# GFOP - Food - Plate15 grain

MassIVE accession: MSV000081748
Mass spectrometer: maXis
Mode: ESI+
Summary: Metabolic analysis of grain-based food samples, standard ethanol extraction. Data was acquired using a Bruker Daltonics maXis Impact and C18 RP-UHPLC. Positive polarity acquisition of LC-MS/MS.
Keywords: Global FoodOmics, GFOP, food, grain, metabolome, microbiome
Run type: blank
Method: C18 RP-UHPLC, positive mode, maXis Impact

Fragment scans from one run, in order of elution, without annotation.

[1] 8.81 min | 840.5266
[146.9835,27]
[184.0732,69]
[185.0741,9]
[577.5171,14]
[578.5230,6]
[599.5087,16]
[600.5090,13]
[659.5876,6]
[723.4985,36]
[724.5013,13]
[782.5680,100]
[783.5750,44]
[784.5818,14]
[840.5229,8]

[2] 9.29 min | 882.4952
[104.1074,5]
[184.0721,11]
[283.0185,8]
[283.9986,13]
[303.9930,7]
[305.9792,100]
[306.9821,17]
[307.9818,6]
[322.0078,4]
[577.5292,6]
[882.4897,57]

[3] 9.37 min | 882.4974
[104.1057,3]
[146.9794,5]
[184.0744,10]
[267.9992,4]
[270.0095,3]
[283.0162,4]
[283.9982,12]
[303.9867,7]
[305.9810,100]
[306.9812,14]
[307.9814,6]
[577.5283,7]
[603.5314,7]
[604.5331,4]
[880.5054,4]
[882.4903,47]

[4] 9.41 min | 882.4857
[104.1073,3]
[184.0731,5]
[283.0182,7]
[283.9987,10]
[284.9990,3]
[303.9884,8]
[305.9807,100]
[306.9822,21]
[307.9803,7]
[323.9909,4]
[471.1064,6]
[473.0975,4]
[504.3451,6]
[577.5208,5]
[578.5276,6]
[603.5394,6]
[880.4898,3]
[882.4884,60]

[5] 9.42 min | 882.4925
[184.0741,5]
[268.0043,4]
[283.0174,3]
[284.0018,4]
[303.9885,4]
[305.9802,100]
[306.9816,18]
[307.2608,4]
[307.9842,4]
[323.0200,3]
[324.0228,3]
[577.5239,6]
[578.5200,3]
[603.5359,8]
[880.5084,5]
[882.4937,55]

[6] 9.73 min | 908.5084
[104.1068,3]
[184.0740,4]
[283.0182,9]
[283.9983,7]
[303.9862,5]
[305.9803,100]
[306.9806,9]
[307.2672,6]
[307.9807,4]
[603.5363,4]
[604.5303,4]
[629.5546,6]
[639.4933,3]
[906.5273,7]
[908.5062,52]

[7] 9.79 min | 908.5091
[163.1472,2]
[184.0735,5]
[283.0201,9]
[284.0007,8]
[284.9924,3]
[303.9847,4]
[305.9804,100]
[306.9820,13]
[307.2626,5]
[307.9822,6]
[577.5157,2]
[603.5383,6]
[629.5456,5]
[906.5289,3]
[908.5089,55]

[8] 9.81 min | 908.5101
[104.1075,3]
[184.0728,5]
[283.0186,8]
[283.9974,9]
[289.9875,3]
[303.9828,6]
[305.9812,100]
[306.9832,14]
[307.9818,8]
[603.5337,4]
[604.5388,3]
[605.5505,2]
[629.5557,4]
[806.5714,3]
[906.5284,3]
[908.5052,52]

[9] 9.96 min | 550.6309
[494.0050,9]
[550.6289,100]

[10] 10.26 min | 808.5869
[86.0966,3]
[146.9809,16]
[184.0733,100]
[185.0797,3]
[603.5314,4]
[604.5407,3]
[625.5201,12]
[626.5208,5]
[627.5159,2]
[749.5116,11]
[750.5200,6]
[808.5806,22]

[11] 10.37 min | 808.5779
[86.0960,3]
[146.9826,15]
[184.0729,100]
[185.0764,3]
[203.0541,3]
[307.2627,5]
[603.5449,6]
[625.5209,11]
[626.5161,5]
[627.5297,4]
[749.5096,12]
[750.5140,8]
[751.5230,3]
[808.5819,26]

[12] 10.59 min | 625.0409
[475.9934,2]
[477.9894,4]
[540.0062,10]
[558.0166,4]
[622.0286,100]
[623.0318,17]

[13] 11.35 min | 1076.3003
[133.0843,10]
[163.1452,4]
[165.0858,6]
[195.1234,5]
[245.2282,15]
[263.2385,28]
[264.2509,4]
[307.2648,100]
[308.2685,24]
[309.2782,5]
[636.4502,5]
[963.6256,13]
[964.6266,8]
[1073.7465,9]
[1074.0869,5]
[1074.4039,9]
[1074.7695,7]
[1076.2987,69]

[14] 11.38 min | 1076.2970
[133.0872,11]
[245.2289,7]
[263.2363,20]
[264.2449,6]
[307.2630,100]
[308.2634,18]
[309.2766,8]
[635.4471,5]
[963.6232,11]
[964.6166,8]
[965.6359,5]
[1072.7219,5]
[1073.0668,6]
[1073.7188,5]
[1074.0718,8]
[1074.4232,11]
[1074.7560,10]
[1076.2998,78]

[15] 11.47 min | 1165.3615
[123.1166,5]
[177.1115,6]
[195.1227,4]
[239.1524,4]
[245.2278,10]
[263.2365,19]
[307.2628,100]
[308.2679,28]
[309.2780,22]
[1113.4536,7]
[1114.1182,4]
[1139.7318,4]
[1140.7524,4]
[1141.7236,4]
[1162.8528,6]
[1163.4462,4]
[1163.8380,7]
[1165.3575,65]

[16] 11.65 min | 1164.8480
[133.0857,8]
[149.1332,5]
[175.1507,4]
[195.1196,4]
[239.1488,4]
[245.2268,7]
[263.2376,13]
[264.2392,5]
[281.2506,5]
[307.2638,100]
[308.2666,17]
[309.2806,18]
[310.2863,5]
[833.4710,4]
[1139.7166,4]
[1141.7445,4]
[1163.3372,4]
[1164.8566,47]

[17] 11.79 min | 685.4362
[609.4094,2]
[685.4360,100]

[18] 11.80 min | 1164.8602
[133.0865,8]
[139.1128,4]
[151.1097,4]
[161.1314,5]
[166.0875,4]
[195.1230,4]
[239.1467,4]
[245.2234,9]
[263.2381,27]
[264.2417,4]
[307.2623,100]
[308.2683,17]
[309.2505,5]
[309.2773,13]
[310.2831,4]
[1139.7451,6]
[1163.3451,7]
[1164.8542,56]

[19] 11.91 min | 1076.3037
[133.0879,7]
[175.1497,4]
[245.2237,11]
[263.2346,12]
[307.2636,100]
[308.2673,16]
[309.2831,4]
[875.5672,4]
[963.6208,12]
[1008.6558,5]
[1072.7294,4]
[1073.0763,5]
[1073.3949,4]
[1073.7592,5]
[1074.0944,5]
[1074.4387,9]
[1074.7684,5]
[1076.3011,74]

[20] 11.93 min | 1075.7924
[133.0858,7]
[165.1234,5]
[177.1117,8]
[239.1510,6]
[245.2273,8]
[263.2352,19]
[307.2652,100]
[308.2685,20]
[309.2751,5]
[582.4645,5]
[963.6184,17]
[964.6285,7]
[1007.6481,5]
[1072.7770,5]
[1073.0800,9]
[1073.7417,13]
[1074.0776,11]
[1075.7976,63]

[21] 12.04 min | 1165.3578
[89.0612,5]
[123.1168,5]
[133.0895,10]
[239.1500,6]
[245.2271,16]
[263.2361,30]
[283.1691,4]
[307.2633,100]
[308.2678,24]
[309.2781,17]
[310.2835,5]
[1113.7803,4]
[1139.7349,8]
[1162.8663,4]
[1163.3378,4]
[1163.7683,5]
[1163.8457,14]
[1165.3613,68]

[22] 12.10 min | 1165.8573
[133.0853,11]
[147.1171,6]
[177.1123,8]
[195.1230,7]
[239.1492,6]
[245.2258,10]
[263.2372,21]
[264.2396,6]
[307.2252,7]
[307.2634,100]
[308.2669,24]
[309.2755,16]
[310.2805,6]
[1139.7224,11]
[1163.3383,6]
[1163.8490,12]
[1164.3517,12]
[1165.8588,62]

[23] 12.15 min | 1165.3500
[111.1179,5]
[133.0859,8]
[165.1285,4]
[175.1474,5]
[195.1217,5]
[245.2264,10]
[246.2265,4]
[263.2403,18]
[281.2466,4]
[283.1726,4]
[307.2628,100]
[308.2666,25]
[309.2733,16]
[310.2814,8]
[327.2014,5]
[1139.7263,8]
[1140.7271,6]
[1165.3583,71]

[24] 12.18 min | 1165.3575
[133.0855,8]
[135.1169,4]
[177.1099,4]
[195.1224,5]
[245.2259,9]
[263.2377,25]
[264.2428,5]
[281.2482,8]
[307.2621,100]
[308.2664,20]
[309.2810,19]
[701.3886,5]
[1139.7380,4]
[1140.7325,5]
[1142.7772,4]
[1162.8259,7]
[1163.8372,13]
[1165.3567,89]

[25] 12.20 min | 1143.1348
[81.0674,4]
[95.0862,4]
[109.1015,4]
[111.1155,3]
[133.0863,6]
[177.1144,3]
[179.1786,5]
[239.1463,7]
[245.2266,8]
[263.2361,23]
[264.2460,4]
[289.2533,3]
[307.2634,100]
[308.2686,19]
[309.2683,10]
[351.2880,4]
[1141.3419,6]
[1143.1404,41]

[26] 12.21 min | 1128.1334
[123.1167,4]
[133.0845,11]
[165.1626,3]
[195.1250,4]
[197.1550,3]
[239.1484,4]
[245.2276,7]
[263.2354,12]
[264.2379,3]
[281.2489,5]
[283.2638,13]
[289.2552,3]
[307.2640,100]
[308.2641,26]
[363.2448,3]
[1071.7141,3]
[1123.7982,4]
[1128.1226,26]

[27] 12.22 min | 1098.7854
[109.1003,4]
[133.0874,7]
[195.1196,5]
[239.1459,3]
[245.2277,16]
[263.2373,21]
[264.2374,6]
[307.2634,100]
[308.2642,25]
[309.2785,7]
[351.2895,4]
[761.5079,3]
[909.6624,4]
[1095.1096,4]
[1096.8038,5]
[1098.7882,52]

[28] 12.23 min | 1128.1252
[133.0863,12]
[135.1136,4]
[177.1112,11]
[239.1476,7]
[245.2271,13]
[246.2299,6]
[263.2377,20]
[283.2657,15]
[307.2641,100]
[308.2691,24]
[309.2794,4]
[673.4545,4]
[1128.1201,45]

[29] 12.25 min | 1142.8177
[89.0629,7]
[133.0852,11]
[165.1631,3]
[195.1236,4]
[245.2249,11]
[263.2361,17]
[264.2369,4]
[281.2440,6]
[283.1748,6]
[307.2633,100]
[308.2665,21]
[309.2744,9]
[585.4039,4]
[789.4530,3]
[1095.6925,4]
[1097.6998,4]
[1140.8132,4]
[1142.8311,52]

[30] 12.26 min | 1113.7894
[133.0847,9]
[151.0947,3]
[177.1124,5]
[195.1218,4]
[207.1783,3]
[239.1469,4]
[245.2271,8]
[263.2358,10]
[264.2427,4]
[283.1762,4]
[289.2519,3]
[307.2640,100]
[308.1913,3]
[308.2649,25]
[309.2749,6]
[1113.7834,43]

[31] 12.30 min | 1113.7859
[109.1010,8]
[133.0832,8]
[161.1290,6]
[177.1095,5]
[195.1217,7]
[239.1503,9]
[245.2126,4]
[246.2304,5]
[263.2369,15]
[264.2416,8]
[281.2472,6]
[283.1744,6]
[289.2512,5]
[307.1866,5]
[307.2640,100]
[308.2682,22]
[309.2727,8]
[1113.7854,43]

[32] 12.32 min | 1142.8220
[133.0863,4]
[149.1282,4]
[161.1339,5]
[179.1427,4]
[239.1475,7]
[245.2271,11]
[246.2279,4]
[263.2365,23]
[264.2388,5]
[289.2494,5]
[307.2627,100]
[308.2697,21]
[309.2738,10]
[717.4798,4]
[789.4410,5]
[790.4486,4]
[1140.8186,5]
[1141.3165,7]

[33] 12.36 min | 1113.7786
[133.0861,12]
[161.1351,3]
[165.1638,4]
[177.1090,5]
[195.1237,6]
[239.1497,5]
[245.2279,9]
[263.2385,25]
[264.2394,7]
[281.2486,4]
[283.1724,4]
[306.2115,4]
[307.2625,100]
[308.2644,15]
[309.2830,6]
[1112.0991,5]
[1113.7830,53]

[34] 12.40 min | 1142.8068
[133.0874,6]
[137.1309,4]
[151.0929,4]
[163.1493,5]
[165.1593,4]
[177.1104,7]
[195.1247,3]
[207.1778,4]
[245.2292,10]
[263.2355,20]
[264.2386,7]
[281.2473,6]
[307.2633,100]
[308.2661,25]
[309.2718,5]
[327.1978,3]
[1141.1400,5]
[1142.8104,46]

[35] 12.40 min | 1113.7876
[97.1010,5]
[109.1017,5]
[133.0829,12]
[147.1160,4]
[161.1349,5]
[177.1122,9]
[195.1212,5]
[239.1513,8]
[245.2236,15]
[263.2385,17]
[305.2515,7]
[307.2635,100]
[308.2652,20]
[525.2863,4]
[909.6727,4]
[1076.3020,5]
[1111.7568,4]
[1113.7825,37]

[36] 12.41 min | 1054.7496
[89.0607,6]
[133.0840,8]
[149.1329,4]
[177.1160,4]
[245.2335,8]
[263.2393,19]
[283.1796,4]
[307.2642,100]
[308.2679,15]
[309.2724,10]
[328.2233,4]
[1050.7247,5]
[1052.7388,8]
[1054.7380,46]

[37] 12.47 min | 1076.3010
[109.1018,6]
[133.0842,9]
[245.2252,8]
[246.2308,5]
[263.2393,19]
[307.2635,100]
[308.2663,32]
[309.2780,9]
[583.4666,5]
[655.4355,5]
[963.6334,10]
[964.6218,6]
[1073.0795,6]
[1073.7325,6]
[1074.0845,17]
[1074.4159,11]
[1074.7563,12]
[1076.2986,79]

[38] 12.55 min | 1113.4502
[133.0871,13]
[135.1151,6]
[149.1305,4]
[163.1474,5]
[175.1520,3]
[239.1498,4]
[245.2283,9]
[263.2370,16]
[264.2397,9]
[283.1827,4]
[289.2535,5]
[307.2634,100]
[308.2662,23]
[310.2842,3]
[351.2879,5]
[787.5242,4]
[1076.7972,3]
[1113.4462,44]

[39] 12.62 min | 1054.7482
[109.1026,5]
[133.0857,5]
[161.1350,5]
[239.1502,5]
[245.2164,6]
[263.2361,19]
[264.2380,4]
[307.2622,100]
[308.2659,17]
[309.2843,9]
[351.2899,5]
[1051.0927,6]
[1052.0533,5]
[1052.3632,6]
[1052.6957,5]
[1053.0504,9]
[1054.7626,53]

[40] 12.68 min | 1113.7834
[95.0852,3]
[125.1314,3]
[133.0879,8]
[149.1331,3]
[165.0922,5]
[193.1584,3]
[245.2251,9]
[263.2355,21]
[284.1864,3]
[306.2089,4]
[307.2634,100]
[308.2663,29]
[309.2770,4]
[1076.3043,4]
[1111.7733,5]
[1113.7845,45]

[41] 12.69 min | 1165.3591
[95.0870,4]
[133.0832,7]
[239.1467,6]
[245.2263,9]
[263.2357,16]
[281.2437,5]
[283.1706,4]
[307.2629,100]
[308.2688,25]
[309.2798,17]
[1139.7347,4]
[1140.7203,4]
[1162.7982,5]
[1162.8583,5]
[1163.3539,8]
[1163.4683,5]
[1163.8440,10]
[1165.3605,69]

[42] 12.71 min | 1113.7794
[133.0860,7]
[177.1122,5]
[195.1247,4]
[245.2213,9]
[263.2366,24]
[265.2507,4]
[307.2625,100]
[308.2664,20]
[309.2703,8]
[839.5879,5]
[865.6273,6]
[883.0598,5]
[1008.6627,5]
[1039.7634,4]
[1076.8093,6]
[1113.7788,52]

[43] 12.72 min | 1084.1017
[89.0596,5]
[95.0835,5]
[133.0860,5]
[134.0923,4]
[165.0905,5]
[177.1139,4]
[245.2241,8]
[263.2375,10]
[283.1755,5]
[307.2639,100]
[308.2654,15]
[309.2727,6]
[1080.4255,4]
[1082.1013,5]
[1084.0947,43]

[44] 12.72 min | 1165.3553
[133.0845,8]
[245.2279,12]
[263.2379,27]
[264.2414,5]
[307.2630,100]
[308.2672,20]
[309.2752,14]
[310.2820,7]
[1139.7250,9]
[1140.7384,6]
[1142.7701,6]
[1143.4823,5]
[1162.1189,6]
[1162.3704,5]
[1162.8379,6]
[1163.3203,5]
[1163.8331,13]
[1165.3580,87]

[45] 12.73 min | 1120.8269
[111.1180,6]
[133.0895,5]
[239.1474,12]
[245.2278,9]
[263.2347,19]
[307.2636,100]
[308.2658,19]
[309.2710,6]
[1098.7917,5]
[1099.0999,6]
[1117.4489,6]
[1117.7881,6]
[1118.1191,12]
[1118.4351,7]
[1118.7506,6]
[1119.1016,7]
[1119.2982,7]
[1120.8270,56]

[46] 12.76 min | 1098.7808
[89.0607,6]
[133.0852,13]
[165.1672,5]
[177.1162,5]
[245.2272,9]
[263.2386,16]
[264.2408,7]
[307.2629,100]
[308.2680,28]
[309.2750,10]
[310.2784,4]
[325.2784,4]
[545.4022,5]
[1095.1189,4]
[1097.0842,5]
[1098.7809,50]

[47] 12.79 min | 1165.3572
[151.0952,4]
[245.2278,6]
[263.2365,18]
[307.2638,100]
[308.2639,26]
[309.2749,11]
[310.2791,5]
[319.2161,5]
[1139.7168,6]
[1140.7174,5]
[1141.7328,6]
[1142.7432,4]
[1162.4695,4]
[1162.8357,6]
[1163.1392,5]
[1163.3364,5]
[1163.8484,15]
[1165.3586,75]

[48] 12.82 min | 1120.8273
[133.0842,11]
[135.1186,6]
[239.1523,8]
[245.2275,15]
[246.2293,5]
[263.2386,16]
[283.1714,8]
[305.2451,6]
[307.2625,100]
[308.2669,24]
[309.2803,5]
[1007.6642,8]
[1118.1057,11]
[1118.4271,8]
[1118.8093,14]
[1119.1051,8]
[1119.2887,8]
[1120.8339,65]

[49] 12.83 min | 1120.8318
[133.0855,9]
[147.1188,4]
[195.1275,4]
[239.1492,6]
[245.2274,9]
[263.2355,16]
[264.2416,6]
[281.2518,6]
[307.2639,100]
[308.2659,22]
[1117.7526,6]
[1118.1152,14]
[1118.4308,6]
[1118.7820,12]
[1119.1168,6]
[1119.3041,6]
[1120.8329,57]

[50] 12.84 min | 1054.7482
[89.0618,6]
[133.0846,7]
[239.1479,6]
[245.2262,13]
[263.2378,18]
[264.2397,5]
[307.2648,100]
[308.2674,13]
[309.2752,8]
[1030.0457,4]
[1051.7351,8]
[1052.4070,5]
[1052.7260,6]
[1053.0594,5]
[1054.7557,51]

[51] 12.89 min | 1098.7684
[133.0953,5]
[195.1228,6]
[245.2257,8]
[263.2358,18]
[264.2418,6]
[307.2629,100]
[308.2637,26]
[309.2705,12]
[585.4024,5]
[1097.0846,6]

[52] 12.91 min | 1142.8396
[111.1169,5]
[133.0841,10]
[177.1152,8]
[239.1491,6]
[245.2254,8]
[263.2385,19]
[264.2397,8]
[307.2639,100]
[308.2656,22]
[309.2777,10]
[585.3926,4]
[613.3441,3]
[789.4421,3]
[1051.6816,4]
[1076.2611,5]
[1140.8206,6]
[1141.3243,6]
[1142.8359,71]

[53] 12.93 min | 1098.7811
[121.1044,7]
[133.0855,6]
[137.1370,3]
[161.1325,6]
[195.1235,5]
[239.1500,6]
[245.2241,8]
[263.2368,23]
[283.1761,4]
[289.2517,3]
[307.2640,100]
[308.2682,23]
[309.2820,5]
[319.2215,3]
[963.6203,5]
[1096.7474,7]
[1096.8475,6]
[1098.7791,63]

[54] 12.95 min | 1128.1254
[109.0999,4]
[133.0865,12]
[165.1627,3]
[177.1111,5]
[195.1206,5]
[239.1460,5]
[245.2238,10]
[263.2372,16]
[264.2442,4]
[283.1780,5]
[283.2634,5]
[284.2668,6]
[307.2023,4]
[307.2212,6]
[307.2647,100]
[308.2658,19]
[309.2761,4]
[1128.1248,46]

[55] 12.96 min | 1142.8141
[97.1011,4]
[133.0843,9]
[147.1112,4]
[163.1506,3]
[193.1622,5]
[245.2250,12]
[263.2377,27]
[264.2399,4]
[281.2511,6]
[283.1743,3]
[307.2637,100]
[308.2660,24]
[309.2791,8]
[351.2909,5]
[613.3374,4]
[629.4294,4]
[790.4452,4]
[1140.8297,5]

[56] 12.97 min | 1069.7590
[109.0986,4]
[133.0878,5]
[149.1321,4]
[165.0900,7]
[175.1488,6]
[177.1126,4]
[245.2277,7]
[263.2359,12]
[307.2629,100]
[308.2664,15]
[309.2582,4]
[309.2821,4]
[963.6199,8]
[1066.3755,5]
[1069.7535,40]

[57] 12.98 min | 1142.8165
[89.0584,5]
[133.0872,8]
[149.1315,3]
[177.1143,5]
[245.2238,9]
[263.2378,16]
[264.2401,6]
[281.2494,4]
[283.1721,4]
[307.2634,100]
[308.2685,21]
[309.2791,12]
[310.2835,3]
[673.4523,4]
[789.4390,4]
[1138.7684,4]
[1140.8031,5]
[1142.8099,53]

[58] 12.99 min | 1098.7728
[123.1161,4]
[133.0850,8]
[137.1333,4]
[177.1111,4]
[178.1160,3]
[195.1225,4]
[239.1526,4]
[245.2273,9]
[263.2345,20]
[264.2478,5]
[283.1754,5]
[307.2626,100]
[308.2666,26]
[309.2761,12]
[1074.7338,3]
[1095.7069,4]
[1096.7684,7]
[1098.7800,41]

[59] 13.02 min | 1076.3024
[133.0848,6]
[149.1304,5]
[245.2268,7]
[263.2364,25]
[264.2348,4]
[281.2478,5]
[289.2523,4]
[307.2623,100]
[308.2671,24]
[309.2843,6]
[963.6213,12]
[1072.7363,9]
[1073.0782,10]
[1073.7493,8]
[1074.0804,11]
[1074.4296,9]
[1074.7682,12]
[1076.2977,82]

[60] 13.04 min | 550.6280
[298.3395,3]
[550.6272,100]

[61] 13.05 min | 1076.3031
[133.0851,5]
[177.1103,5]
[179.1778,4]
[245.2277,7]
[263.2371,19]
[307.2638,100]
[308.2663,22]
[935.7006,4]
[963.6202,11]
[964.6213,7]
[1072.7156,7]
[1073.0813,8]
[1073.4108,10]
[1073.7264,9]
[1074.0886,16]
[1074.4229,13]
[1074.7622,10]
[1076.2983,70]

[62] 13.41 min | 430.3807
[149.0979,5]
[164.0815,31]
[165.0900,100]
[166.0911,13]
[205.1246,8]
[430.3825,20]
